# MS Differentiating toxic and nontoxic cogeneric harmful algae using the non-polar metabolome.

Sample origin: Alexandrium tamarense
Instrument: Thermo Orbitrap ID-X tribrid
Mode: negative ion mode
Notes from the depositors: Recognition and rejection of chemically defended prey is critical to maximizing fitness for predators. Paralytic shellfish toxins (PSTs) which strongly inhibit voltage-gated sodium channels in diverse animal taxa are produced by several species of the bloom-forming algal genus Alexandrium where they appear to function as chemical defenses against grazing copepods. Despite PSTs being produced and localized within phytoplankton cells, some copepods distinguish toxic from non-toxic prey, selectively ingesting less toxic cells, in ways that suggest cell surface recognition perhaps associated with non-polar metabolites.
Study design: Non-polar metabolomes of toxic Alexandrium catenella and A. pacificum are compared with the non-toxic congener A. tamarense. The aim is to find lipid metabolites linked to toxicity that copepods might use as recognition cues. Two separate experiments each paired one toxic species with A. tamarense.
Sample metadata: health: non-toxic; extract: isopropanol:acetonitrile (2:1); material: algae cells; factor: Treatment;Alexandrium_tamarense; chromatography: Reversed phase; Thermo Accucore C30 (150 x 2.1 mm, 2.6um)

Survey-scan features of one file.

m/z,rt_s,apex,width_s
671.328,75,2.1e5,10
837.353,75,1.5e5,11
1391.685,75,1.1e5,4
399.158,75,1.1e5,8
395.199,75,1.1e5,23
1071.502,75,9.3e4,37
392.161,75,1.2e5,4
776.267,75,9.4e4,9
821.321,75,9.0e4,22
552.319,76,2.5e5,9
710.324,76,3.2e5,9
759.216,76,1.5e5,14
1129.722,76,1.0e5,8
1025.497,76,9.3e4,24
208.098,77,5.0e5,7
359.222,77,2.9e5,12
799.376,77,2.1e5,11
939.499,77,1.9e5,5
309.153,77,1.8e5,18
787.325,77,1.6e5,7
787.376,77,1.0e5,10
838.356,77,9.8e4,9
307.159,77,8.9e4,8
311.202,78,1.3e5,8
311.223,78,1.3e5,16
518.968,78,1.1e5,8
834.331,78,1.6e5,9
736.340,79,1.2e5,7
849.308,79,1.2e5,9
971.505,79,2.7e5,8
1068.706,79,1.4e5,5
967.455,79,1.1e5,11
554.333,80,3.3e5,9
1393.701,80,3.1e5,7
711.318,80,2.8e5,8
833.328,80,2.8e5,9
788.341,80,2.3e5,9
277.185,80,9.7e4,8
775.431,80,1.7e5,5
367.191,80,1.4e5,6
239.068,80,1.3e5,4
893.400,80,1.2e5,17
492.319,81,1.7e5,7
807.436,81,5.3e5,4
1229.633,81,2.3e5,4
391.168,81,1.0e5,13
510.280,82,2.5e5,3
1037.497,82,2.0e5,20
365.197,82,1.6e5,10
547.260,82,1.2e5,8
437.174,82,9.6e4,10
1067.571,82,1.2e5,6
907.434,82,1.2e5,19
652.297,82,1.1e5,8
253.093,82,1.0e5,6
276.992,82,9.4e4,6
739.355,82,9.0e4,12
373.202,83,4.3e5,11
817.387,83,3.3e5,11
543.283,83,2.2e5,7
355.191,83,1.8e5,13
551.153,83,1.8e5,9
834.406,83,1.8e5,8
1013.454,83,1.4e5,2
1053.492,83,1.3e5,27
358.994,83,9.9e4,4
635.307,83,9.6e4,7
803.495,83,9.2e4,6
610.286,83,9.2e4,9
1075.490,83,9.0e4,18
1056.540,83,8.8e4,6
589.143,84,3.1e5,11
536.345,84,2.9e5,9
493.227,84,1.6e5,5
895.416,84,1.3e5,16
623.256,84,1.5e5,8
861.428,84,1.1e5,28
1057.469,84,1.1e5,22
543.155,84,9.5e4,15
829.387,85,2.8e5,12
1019.559,85,1.6e5,6
173.436,85,1.3e5,11
833.403,85,3.7e5,8
591.140,85,1.8e5,9
463.271,85,1.4e5,17
667.264,85,1.3e5,8
275.169,85,1.1e5,6
627.211,85,9.9e4,7
1081.719,85,9.9e4,7
572.271,86,5.1e5,8
558.288,86,3.8e5,7
475.167,86,3.3e5,12
1127.724,86,3.1e5,6
819.457,86,2.0e5,2
893.454,86,1.6e5,30
923.429,86,9.3e4,22
645.343,86,2.1e5,15
1016.617,86,2.1e5,8
323.168,86,1.9e5,11
317.116,86,1.7e5,7
